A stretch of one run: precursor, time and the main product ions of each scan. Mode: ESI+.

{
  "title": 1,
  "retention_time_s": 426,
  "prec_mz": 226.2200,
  "peaks": [[86.0543,0.421],[100.1378,0.500],[122.1290,0.044],[123.1214,0.144],[136.0906,0.044],[141.0381,0.255],[150.1926,0.115],[166.1001,0.728],[167.0841,1.000],[168.1420,0.078],[169.1050,0.065],[180.1039,0.105],[190.1438,0.086],[191.1547,0.067],[208.1344,0.349],[209.1723,0.178]]
}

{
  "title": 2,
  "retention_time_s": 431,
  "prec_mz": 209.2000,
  "peaks": [[100.0012,0.078],[113.0507,0.093],[121.1445,0.101],[122.9806,0.045],[135.0978,0.041],[139.0739,0.056],[149.0342,0.410],[151.0303,0.126],[152.1187,0.118],[153.0264,0.075],[163.1282,0.129],[165.0921,0.041],[167.0019,0.405],[173.0615,0.073],[176.9993,0.072],[182.1724,0.265],[191.0315,1.000],[192.1128,0.066]]
}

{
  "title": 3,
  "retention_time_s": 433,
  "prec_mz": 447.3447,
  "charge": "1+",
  "peaks": [[86.0452,0.092],[99.0513,0.255],[113.0417,0.058],[123.0779,0.056],[141.0544,0.928],[142.0850,0.517],[148.9203,0.063],[169.1623,0.076],[287.0465,0.045],[289.1238,0.533],[290.1454,1.000],[307.1653,0.136],[308.2004,0.302],[318.2504,0.073],[363.0790,0.058],[371.2331,0.055],[385.2639,0.076],[388.1745,0.111],[389.1380,0.067],[390.0901,0.100],[403.3038,0.122],[412.3052,0.066],[413.2712,0.107],[430.2830,0.306],[431.2334,0.361],[432.1389,0.227],[439.6927,0.197]]
}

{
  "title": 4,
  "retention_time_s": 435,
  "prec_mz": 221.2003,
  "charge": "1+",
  "peaks": [[109.1419,0.122],[113.1295,0.064],[123.1338,0.081],[125.0942,0.048],[147.0502,0.059],[151.1111,0.050],[163.1170,0.333],[175.1248,0.206],[177.0826,0.121],[193.0372,0.193],[203.1431,1.000],[204.1130,0.104]]
}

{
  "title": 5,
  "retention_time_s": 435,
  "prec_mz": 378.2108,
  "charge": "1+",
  "peaks": [[91.9286,0.316],[97.0642,1.000],[99.0433,0.800],[101.0592,0.547],[104.9185,0.293],[109.1012,0.313],[111.0802,0.511],[115.0757,0.730],[121.1009,0.396],[123.0804,0.833],[131.0071,0.384],[136.1132,0.402],[137.0942,0.373],[141.0912,0.569],[153.8373,0.375],[170.9398,0.342],[180.0832,0.335],[195.1163,0.404],[199.8640,0.370],[203.2549,0.420],[267.8422,0.351],[283.8756,0.337],[324.2442,0.342],[360.2142,0.636],[360.2880,0.457]]
}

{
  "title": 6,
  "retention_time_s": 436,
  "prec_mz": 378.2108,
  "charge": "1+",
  "peaks": [[97.0814,0.279],[99.0141,0.203],[111.0841,0.144],[113.0561,0.103],[115.0595,0.145],[123.0712,0.251],[137.0225,0.080],[138.0764,0.063],[141.0770,0.100],[156.8781,0.113],[195.0874,0.109],[196.1219,0.147],[248.3005,0.139],[250.0781,0.078],[251.1854,0.069],[283.2064,0.063],[315.0617,0.136],[318.1805,0.263],[319.2905,0.122],[320.1741,0.060],[336.1015,0.063],[337.1922,0.086],[341.6943,0.089],[342.3623,0.148],[343.1961,0.304],[355.0118,0.099],[360.3168,1.000],[361.1752,0.472]]
}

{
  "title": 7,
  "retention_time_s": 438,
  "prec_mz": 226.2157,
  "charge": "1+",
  "peaks": [[86.0830,0.777],[99.0638,0.099],[100.1288,0.661],[122.0506,0.100],[123.1080,0.186],[136.1324,0.068],[138.1085,0.069],[140.1306,0.060],[141.0659,0.417],[149.1694,0.050],[150.1687,0.284],[155.1289,0.054],[166.1118,0.724],[167.0912,1.000],[168.1599,0.119],[169.1554,0.100],[179.1850,0.055],[180.1713,0.065],[184.1576,0.141],[185.0192,0.127],[198.1360,0.053],[208.1189,0.735],[209.2028,0.277],[213.0956,0.045]]
}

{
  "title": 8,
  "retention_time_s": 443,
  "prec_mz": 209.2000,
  "peaks": [[113.0582,0.072],[121.1019,0.046],[123.9787,0.041],[149.0404,0.410],[151.0856,0.193],[152.0718,0.067],[153.1178,0.043],[163.1054,0.147],[166.9951,0.290],[173.0874,0.045],[177.1373,0.048],[181.2237,0.052],[182.1130,0.301],[191.0479,1.000]]
}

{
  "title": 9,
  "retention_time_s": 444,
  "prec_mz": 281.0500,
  "peaks": [[104.9917,0.011],[123.0802,0.007],[193.1215,0.008],[221.1161,0.006],[221.2014,0.011],[235.1314,0.007],[235.1688,0.006],[245.1529,0.006],[245.2249,0.005],[263.1268,0.014],[263.2376,0.007],[265.0186,0.008],[281.0506,1.000]]
}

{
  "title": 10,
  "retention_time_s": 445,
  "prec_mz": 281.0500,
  "peaks": [[122.9847,0.106],[153.0239,0.065],[165.1847,0.052],[168.1884,0.078],[169.1846,0.080],[205.0797,0.044],[207.1418,0.074],[221.1446,0.157],[223.2154,0.089],[235.1752,0.239],[249.0818,0.040],[253.2395,0.061],[263.2271,1.000],[264.2685,0.093]]
}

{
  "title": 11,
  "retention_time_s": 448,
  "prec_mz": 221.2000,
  "peaks": [[109.1353,0.052],[111.1090,0.057],[123.0485,0.050],[125.1160,0.043],[133.1025,0.056],[135.0717,0.064],[147.1339,0.060],[151.0948,0.050],[161.1013,0.235],[162.9858,0.124],[165.0843,0.170],[175.1746,0.236],[177.1674,0.044],[179.1408,0.196],[179.8510,0.059],[193.2020,0.173],[203.1457,1.000],[204.0970,0.041]]
}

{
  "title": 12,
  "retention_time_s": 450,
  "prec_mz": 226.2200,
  "peaks": [[122.0961,0.087],[123.0932,0.173],[141.0615,0.284],[150.1808,0.162],[152.0636,0.044],[166.0039,0.749],[167.1101,1.000],[168.0236,0.165],[169.2173,0.094],[180.1571,0.143],[192.1938,0.052],[208.1972,0.643]]
}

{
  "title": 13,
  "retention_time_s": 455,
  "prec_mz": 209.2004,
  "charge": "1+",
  "peaks": [[113.0725,0.102],[121.0463,0.097],[123.0659,0.085],[135.0992,0.050],[139.1158,0.103],[147.0952,0.054],[149.0712,0.327],[151.1189,0.199],[152.1668,0.085],[153.1006,0.155],[163.0187,0.113],[165.1544,0.061],[166.9840,0.264],[167.8539,0.044],[173.1251,0.048],[177.1305,0.047],[181.1631,0.045],[182.1636,0.285],[191.0978,1.000],[192.0421,0.050]]
}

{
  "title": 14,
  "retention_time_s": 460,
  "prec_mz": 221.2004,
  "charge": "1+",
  "peaks": [[111.0398,0.050],[113.0585,0.113],[119.0774,0.048],[121.0876,0.044],[123.1380,0.066],[125.0289,0.112],[133.0697,0.056],[135.0476,0.042],[136.9818,0.053],[151.1354,0.057],[161.0283,0.114],[163.0799,0.162],[165.0928,0.177],[175.1370,0.305],[177.1298,0.105],[179.0601,0.060],[191.1085,0.053],[193.1779,0.180],[203.0896,1.000],[204.0881,0.108]]
}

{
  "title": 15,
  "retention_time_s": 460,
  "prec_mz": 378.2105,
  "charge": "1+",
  "peaks": [[97.0640,0.845],[99.0433,0.885],[107.0402,0.365],[111.0954,0.439],[115.0744,0.855],[123.0797,1.000],[140.8254,0.386],[141.0903,0.645],[183.9541,0.370],[195.1197,0.469],[202.9980,0.400],[252.0956,0.345],[360.1084,0.481],[360.2401,0.443],[360.2856,0.683]]
}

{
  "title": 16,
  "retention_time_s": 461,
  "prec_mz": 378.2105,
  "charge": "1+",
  "peaks": [[97.0005,0.177],[99.0303,0.213],[111.0386,0.081],[113.0271,0.116],[115.0551,0.144],[123.1657,0.080],[138.9930,0.072],[140.9829,0.148],[155.0896,0.074],[157.0305,0.181],[169.0269,0.097],[171.0656,0.092],[195.0692,0.147],[196.1107,0.088],[248.1984,0.095],[262.1874,0.106],[290.0676,0.084],[315.0990,0.135],[316.2559,0.071],[318.2334,0.161],[319.2498,0.068],[320.1213,0.095],[333.1659,0.166],[334.1768,0.070],[343.1519,0.137],[350.2935,0.092],[360.2328,1.000],[361.2189,0.491]]
}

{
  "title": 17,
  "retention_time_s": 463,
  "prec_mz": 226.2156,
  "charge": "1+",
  "peaks": [[86.0887,0.700],[120.1303,0.042],[122.0418,0.057],[141.1457,0.443],[150.1454,0.268],[165.9898,1.000],[169.1818,0.044],[179.9494,0.141],[184.8228,0.087],[198.1953,0.040],[208.1366,0.580],[209.2112,0.195],[210.9843,0.051]]
}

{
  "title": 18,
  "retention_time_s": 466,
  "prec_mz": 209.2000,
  "peaks": [[100.1253,0.043],[113.0691,0.048],[124.1562,0.043],[125.1197,0.042],[135.1700,0.057],[149.1059,0.249],[151.1462,0.063],[152.1564,0.076],[165.0880,0.040],[167.1624,0.279],[173.2121,0.040],[177.0925,0.043],[181.1620,0.081],[182.1388,0.177],[191.1241,1.000]]
}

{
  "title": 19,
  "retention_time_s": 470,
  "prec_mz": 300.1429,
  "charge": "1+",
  "peaks": [[237.1556,0.046],[240.1028,0.084],[254.2147,0.145],[264.1673,0.052],[268.1996,0.070],[282.1282,0.480],[283.2087,1.000]]
}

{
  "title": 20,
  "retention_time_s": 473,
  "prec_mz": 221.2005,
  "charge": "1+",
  "peaks": [[109.0517,0.067],[111.0430,0.058],[112.9676,0.060],[121.1307,0.046],[123.0850,0.047],[151.0998,0.050],[160.9909,0.240],[162.0847,0.061],[163.1326,0.130],[165.1419,0.071],[175.1310,0.131],[177.1432,0.041],[179.1499,0.145],[193.1759,0.071],[203.0500,1.000],[204.0738,0.057]]
}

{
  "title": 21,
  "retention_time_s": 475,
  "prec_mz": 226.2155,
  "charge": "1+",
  "peaks": [[86.1189,0.357],[100.0980,0.264],[122.0666,0.050],[123.1062,0.055],[124.1555,0.047],[126.1350,0.059],[141.1068,0.154],[143.0427,0.040],[150.0079,0.170],[155.0424,0.048],[166.0634,0.481],[167.1078,1.000],[168.0908,0.077],[180.1146,0.052],[184.1632,0.140],[190.1282,0.043],[191.0765,0.082],[208.1015,0.377],[209.1389,0.128]]
}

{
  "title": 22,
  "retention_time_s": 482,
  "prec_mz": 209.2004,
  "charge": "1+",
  "peaks": [[113.1088,0.067],[121.1376,0.081],[135.0763,0.110],[139.0535,0.095],[149.0292,0.192],[151.1471,0.088],[152.0904,0.105],[153.0491,0.077],[163.0392,0.091],[167.0562,0.316],[173.1623,0.061],[177.1533,0.052],[181.1775,0.055],[182.1968,0.183],[191.0398,1.000],[192.0106,0.059]]
}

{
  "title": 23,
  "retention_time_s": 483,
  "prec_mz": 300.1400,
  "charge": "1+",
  "peaks": [[226.2005,0.107],[240.1509,0.128],[241.1918,0.048],[242.1748,0.076],[254.1875,0.074],[265.1621,0.068],[272.2365,0.051],[282.1859,0.422],[283.2486,1.000]]
}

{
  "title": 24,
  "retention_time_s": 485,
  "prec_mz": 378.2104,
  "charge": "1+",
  "peaks": [[97.0640,0.735],[99.0435,1.000],[113.0595,0.455],[121.0364,0.321],[123.0802,0.643],[136.1125,0.288],[141.0908,0.411],[159.1258,0.378],[175.8266,0.258],[175.8335,0.257],[252.9755,0.294],[273.2835,0.347],[318.1955,0.367]]
}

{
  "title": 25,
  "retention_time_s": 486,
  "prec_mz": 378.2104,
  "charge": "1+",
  "peaks": [[97.0930,0.259],[99.0327,0.190],[109.0793,0.137],[112.9798,0.179],[115.0368,0.229],[123.0804,0.156],[125.0250,0.102],[127.0972,0.099],[136.9836,0.098],[141.0044,0.120],[155.0724,0.101],[156.0929,0.169],[157.1080,0.226],[195.1176,0.148],[248.1558,0.285],[293.0982,0.206],[302.2494,0.175],[315.1419,0.130],[318.1240,0.314],[319.2100,0.148],[320.2780,0.108],[331.1426,0.104],[332.2656,0.149],[334.1146,0.105],[342.3787,0.176],[343.2463,0.326],[360.2874,1.000],[361.1384,0.494]]
}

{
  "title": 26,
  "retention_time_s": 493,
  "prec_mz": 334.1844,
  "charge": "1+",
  "peaks": [[95.0781,0.106],[97.0547,0.279],[99.0961,0.229],[101.0359,0.287],[109.0828,0.252],[110.9887,0.187],[113.0612,0.296],[115.0600,0.288],[123.0370,0.151],[127.1696,0.073],[131.1044,0.117],[139.1024,0.080],[141.0138,0.114],[149.0440,0.267],[157.0897,0.139],[167.1038,0.216],[169.0425,0.290],[171.0326,0.456],[183.0943,0.096],[206.2523,0.074],[249.1711,0.080],[257.2355,0.125],[267.1603,0.086],[274.2158,0.072],[274.9997,0.174],[299.1992,0.175],[316.2524,0.207],[317.2501,1.000]]
}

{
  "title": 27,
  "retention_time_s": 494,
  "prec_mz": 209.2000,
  "peaks": [[121.1123,0.088],[123.1157,0.098],[139.1072,0.057],[148.9816,0.223],[151.1248,0.132],[152.1753,0.089],[153.1252,0.064],[163.1200,0.085],[165.0340,0.049],[167.1078,0.202],[177.1227,0.042],[181.2101,0.048],[182.2357,0.154],[191.1399,1.000],[192.1696,0.067]]
}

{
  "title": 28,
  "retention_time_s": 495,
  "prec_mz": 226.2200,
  "peaks": [[122.1480,0.081],[123.1372,0.089],[127.0381,0.051],[136.0392,0.062],[141.0657,0.216],[150.1480,0.158],[154.9172,0.052],[166.0224,0.701],[167.0963,1.000],[168.0493,0.088],[180.1608,0.123],[184.1594,0.124],[208.1997,0.404],[209.1706,0.067]]
}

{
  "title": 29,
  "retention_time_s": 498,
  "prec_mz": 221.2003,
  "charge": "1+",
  "peaks": [[113.1518,0.099],[122.9196,0.068],[125.1607,0.052],[133.0551,0.097],[151.1124,0.082],[161.0065,0.207],[163.1770,0.189],[165.0183,0.050],[175.1513,0.243],[178.9736,0.131],[189.1233,0.071],[193.2235,0.130],[203.1719,1.000],[204.2571,0.077]]
}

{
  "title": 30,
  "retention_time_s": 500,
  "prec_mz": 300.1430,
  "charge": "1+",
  "peaks": [[171.0598,0.041],[216.2428,0.048],[239.2830,0.052],[240.2463,0.060],[241.0791,0.080],[242.1543,0.050],[244.2700,0.062],[254.1250,0.076],[255.1144,0.094],[258.2255,0.102],[259.1989,0.045],[265.2226,0.071],[282.1291,0.520],[283.2253,1.000]]
}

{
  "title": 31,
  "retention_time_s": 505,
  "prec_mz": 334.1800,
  "peaks": [[97.0713,0.425],[99.0246,0.233],[101.0453,0.434],[109.0612,0.243],[111.0405,0.185],[113.0033,0.404],[114.9728,0.383],[123.0343,0.141],[130.9777,0.092],[136.9864,0.090],[139.0831,0.132],[141.0324,0.130],[149.1002,0.204],[155.1310,0.103],[157.0230,0.166],[165.0906,0.124],[167.0673,0.239],[169.0536,0.387],[171.0826,0.565],[183.1617,0.113],[204.0455,0.107],[215.1871,0.099],[257.1471,0.116],[275.0307,0.116],[289.2339,0.138],[299.1156,0.191],[316.1277,0.667],[317.1116,1.000]]
}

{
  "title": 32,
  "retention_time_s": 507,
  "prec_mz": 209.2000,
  "peaks": [[121.0651,0.062],[124.0461,0.051],[134.8742,0.054],[139.0623,0.082],[148.9524,0.239],[151.0596,0.139],[153.0593,0.047],[163.0543,0.130],[167.0490,0.265],[173.0809,0.046],[181.0831,0.051],[182.0657,0.147],[191.0418,1.000],[192.1140,0.057]]
}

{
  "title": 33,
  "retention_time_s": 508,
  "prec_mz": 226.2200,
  "peaks": [[86.1211,0.309],[122.1133,0.074],[123.1148,0.082],[124.0579,0.056],[141.1675,0.193],[150.1383,0.193],[166.0565,0.591],[167.1154,1.000],[168.1385,0.098],[180.2182,0.082],[184.2018,0.044],[208.2042,0.400],[209.1769,0.088]]
}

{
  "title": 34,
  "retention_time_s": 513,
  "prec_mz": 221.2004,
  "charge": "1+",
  "peaks": [[105.0895,0.048],[108.9903,0.137],[113.0254,0.055],[115.1097,0.062],[125.0384,0.125],[135.9804,0.044],[137.1029,0.043],[143.1331,0.056],[151.1243,0.066],[161.0764,0.265],[163.1217,0.241],[164.0380,0.046],[165.1332,0.097],[175.0969,0.278],[177.0972,0.126],[179.0514,0.133],[179.9037,0.126],[185.2043,0.087],[189.0699,0.061],[193.2148,0.141],[203.1471,1.000]]
}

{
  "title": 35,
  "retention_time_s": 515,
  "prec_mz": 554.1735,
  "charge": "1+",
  "peaks": [[98.0858,0.496],[108.0195,0.432],[117.0903,0.535],[133.0849,1.000],[249.9860,0.496],[255.2309,0.917],[395.6744,0.506],[417.1541,0.430],[488.8705,0.452]]
}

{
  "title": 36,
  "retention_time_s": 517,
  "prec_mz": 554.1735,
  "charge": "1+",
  "peaks": [[157.1027,0.054],[223.0856,0.042],[226.9588,0.050],[293.0443,0.068],[313.2733,0.117],[335.1617,0.046],[349.2035,0.049],[363.1668,0.041],[371.0478,0.263],[440.0073,0.042],[465.3450,0.060],[469.2886,0.070],[479.3840,0.042],[491.1615,0.129],[492.3459,0.048],[493.3403,0.128],[494.2466,0.203],[495.1514,0.064],[496.3433,0.145],[508.3150,0.084],[509.2691,0.072],[510.2448,0.059],[512.3373,0.045],[518.5544,0.142],[519.3090,0.119],[535.3331,0.141],[536.3112,0.511],[537.3580,1.000]]
}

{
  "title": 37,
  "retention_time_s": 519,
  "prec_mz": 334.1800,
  "peaks": [[97.0387,0.443],[98.9594,0.257],[101.0803,0.298],[109.0620,0.267],[111.1043,0.126],[112.9857,0.330],[115.0767,0.238],[123.0459,0.092],[125.0633,0.078],[131.0213,0.159],[141.1450,0.101],[149.0899,0.301],[151.0468,0.074],[155.0777,0.196],[157.0198,0.230],[167.0323,0.286],[169.0450,0.312],[171.0193,0.648],[173.1633,0.094],[187.1257,0.075],[257.1380,0.158],[271.1812,0.091],[274.2236,0.152],[274.9820,0.067],[299.1599,0.186],[315.2227,0.075],[316.2536,0.324],[317.1680,1.000]]
}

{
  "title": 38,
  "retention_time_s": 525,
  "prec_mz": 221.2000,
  "peaks": [[109.1221,0.051],[111.0857,0.041],[123.1574,0.043],[135.9056,0.049],[149.1114,0.095],[159.1726,0.050],[161.0257,0.267],[162.0322,0.056],[163.0792,0.162],[165.1533,0.146],[175.1618,0.193],[177.0994,0.098],[179.1761,0.109],[180.1679,0.085],[193.1155,0.133],[203.1100,1.000],[204.1776,0.154]]
}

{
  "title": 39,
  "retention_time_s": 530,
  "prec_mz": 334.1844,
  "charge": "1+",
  "peaks": [[96.9884,0.352],[98.9918,0.131],[101.0254,0.329],[109.0182,0.207],[111.0553,0.220],[113.0475,0.339],[114.9631,0.302],[123.0718,0.214],[125.0345,0.102],[130.9247,0.103],[141.0627,0.116],[149.0296,0.236],[155.0667,0.107],[157.0902,0.128],[167.0851,0.228],[169.1478,0.354],[170.9958,0.476],[229.2158,0.091],[243.1179,0.085],[249.0826,0.089],[257.1364,0.140],[267.0743,0.083],[271.2020,0.099],[275.0943,0.139],[299.2228,0.234],[306.1900,0.097],[316.1364,0.382],[317.1387,1.000]]
}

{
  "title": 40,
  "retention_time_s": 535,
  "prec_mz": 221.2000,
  "peaks": [[111.0380,0.061],[113.0524,0.042],[125.0878,0.062],[133.0737,0.072],[135.0980,0.047],[147.1155,0.054],[148.9146,0.064],[161.1465,0.130],[163.0751,0.161],[175.0889,0.295],[179.1952,0.201],[180.0681,0.046],[185.1833,0.043],[189.1236,0.055],[203.1855,1.000],[204.1979,0.050]]
}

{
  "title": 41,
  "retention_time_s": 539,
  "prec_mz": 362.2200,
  "peaks": [[95.0352,0.070],[97.0631,0.085],[98.9914,0.233],[100.9809,0.094],[109.0701,0.044],[112.9386,0.188],[115.0544,0.076],[123.0572,0.078],[131.0745,0.045],[141.0745,0.057],[157.0625,0.122],[171.1395,0.047],[232.1899,0.068],[275.2309,0.052],[281.0715,0.055],[285.0612,0.058],[288.1610,0.049],[302.0102,0.065],[303.0338,0.080],[304.1617,0.057],[305.1372,0.046],[317.2138,0.056],[318.0442,0.044],[319.2947,0.082],[327.1917,0.148],[334.2737,0.047],[344.2173,0.236],[345.2252,1.000]]
}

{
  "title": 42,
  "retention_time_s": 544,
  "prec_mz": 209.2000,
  "peaks": [[113.0011,0.091],[121.1239,0.077],[135.1137,0.055],[137.1495,0.063],[139.1458,0.067],[149.0881,0.473],[151.0466,0.262],[153.1141,0.131],[163.0450,0.105],[165.1083,0.067],[167.0551,0.441],[173.1655,0.052],[177.1265,0.063],[181.1939,0.102],[191.0966,1.000],[192.1688,0.080]]
}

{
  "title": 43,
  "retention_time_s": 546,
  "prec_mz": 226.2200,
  "peaks": [[122.0767,0.099],[141.1285,0.194],[150.1650,0.236],[154.1487,0.051],[165.0240,0.046],[166.1191,0.590],[167.1029,1.000],[168.0861,0.042],[169.1833,0.079],[180.0995,0.129],[182.2342,0.083],[184.2116,0.093],[192.1539,0.050],[193.0322,0.052],[194.1052,0.057],[199.0269,0.044],[208.2163,0.423],[209.1185,0.206]]
}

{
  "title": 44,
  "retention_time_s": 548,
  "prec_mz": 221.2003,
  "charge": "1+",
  "peaks": [[109.1299,0.204],[111.0900,0.085],[113.0385,0.055],[125.0036,0.043],[154.8531,0.052],[161.1120,0.172],[162.0065,0.118],[163.1209,0.174],[165.0962,0.095],[175.1106,0.244],[177.2033,0.116],[179.0955,0.244],[185.2221,0.068],[193.1626,0.106],[203.1233,1.000]]
}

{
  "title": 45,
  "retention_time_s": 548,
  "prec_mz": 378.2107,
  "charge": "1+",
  "peaks": [[94.9218,0.373],[97.0644,1.000],[99.0438,0.815],[101.0591,0.440],[123.0802,0.383],[136.1105,0.386],[137.0943,0.396],[141.0907,0.840],[159.0104,0.344],[196.1453,0.402],[208.2099,0.290],[291.3205,0.350],[313.2120,0.394],[318.1786,0.304],[318.2016,0.343],[360.2017,0.385],[360.2754,0.415]]
}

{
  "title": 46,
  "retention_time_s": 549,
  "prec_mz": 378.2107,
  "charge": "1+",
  "peaks": [[97.0814,0.347],[99.0492,0.366],[101.0110,0.193],[109.0547,0.175],[110.8949,0.242],[113.0357,0.467],[115.0174,0.298],[123.0434,0.355],[131.0704,0.109],[141.1255,0.230],[155.1244,0.137],[157.0316,0.309],[167.0571,0.116],[179.1725,0.131],[195.1210,0.330],[256.3060,0.107],[290.1793,0.269],[293.1797,0.347],[315.1405,0.141],[318.2131,0.352],[320.2554,0.259],[334.0523,0.161],[342.1964,0.125],[343.1655,0.241],[350.1107,0.155],[360.2591,1.000],[361.2426,0.870],[363.0134,0.110]]
}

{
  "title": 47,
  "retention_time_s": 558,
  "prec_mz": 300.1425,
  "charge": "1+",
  "peaks": [[111.9838,0.043],[169.1175,0.050],[240.0528,0.083],[240.9304,0.159],[242.0174,0.040],[254.1960,0.087],[255.2651,0.059],[258.1275,0.058],[264.0161,0.045],[265.1441,0.092],[266.2645,0.041],[268.2474,0.044],[271.7850,0.045],[282.2717,0.436],[283.1991,1.000]]
}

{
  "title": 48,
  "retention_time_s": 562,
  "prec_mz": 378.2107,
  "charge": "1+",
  "peaks": [[97.1069,0.240],[99.0805,0.209],[109.0533,0.110],[114.9907,0.180],[123.0334,0.079],[133.0291,0.113],[137.1314,0.167],[141.0890,0.258],[142.1052,0.132],[155.0351,0.069],[157.1031,0.142],[231.1693,0.102],[248.0968,0.188],[251.3049,0.092],[284.9833,0.079],[293.0174,0.105],[297.1047,0.073],[318.0564,0.220],[320.2480,0.132],[325.1065,0.079],[333.0764,0.137],[334.1572,0.078],[335.2376,0.070],[343.2649,0.334],[350.1646,0.069],[360.2126,1.000],[361.2644,0.878],[368.2176,0.115]]
}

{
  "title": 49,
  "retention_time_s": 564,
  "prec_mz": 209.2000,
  "peaks": [[100.1330,0.054],[111.1208,0.054],[113.0619,0.069],[120.9850,0.042],[123.0467,0.071],[134.9933,0.121],[138.9552,0.047],[148.9971,0.334],[151.1075,0.109],[152.0344,0.090],[153.1075,0.134],[163.1620,0.067],[166.9296,0.407],[177.1583,0.076],[181.1037,0.065],[182.2070,0.201],[191.0799,1.000],[191.9663,0.178]]
}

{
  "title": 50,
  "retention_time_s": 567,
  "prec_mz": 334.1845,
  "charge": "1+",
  "peaks": [[97.0755,0.375],[98.9953,0.238],[100.9876,0.320],[109.0455,0.393],[110.9996,0.202],[112.9689,0.385],[114.9935,0.169],[123.0418,0.236],[125.0431,0.097],[127.0200,0.098],[139.0341,0.114],[141.0100,0.098],[148.9433,0.308],[155.0153,0.098],[157.0070,0.145],[167.0439,0.228],[169.0106,0.369],[171.0594,0.439],[204.0726,0.147],[241.1404,0.095],[257.1515,0.162],[267.2701,0.097],[274.1033,0.143],[292.9614,0.119],[298.1768,0.080],[299.0406,0.241],[316.1796,0.431],[317.0781,1.000]]
}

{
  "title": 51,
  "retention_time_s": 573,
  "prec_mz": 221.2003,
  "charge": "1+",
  "peaks": [[111.0588,0.052],[112.9305,0.114],[133.0591,0.051],[147.0454,0.048],[150.0908,0.042],[153.1602,0.041],[161.0952,0.348],[163.0326,0.073],[164.9821,0.045],[175.0236,0.291],[177.0777,0.078],[179.0733,0.192],[193.1300,0.097],[203.0576,1.000],[204.1140,0.089]]
}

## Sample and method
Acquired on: LTQ Velos ETD
This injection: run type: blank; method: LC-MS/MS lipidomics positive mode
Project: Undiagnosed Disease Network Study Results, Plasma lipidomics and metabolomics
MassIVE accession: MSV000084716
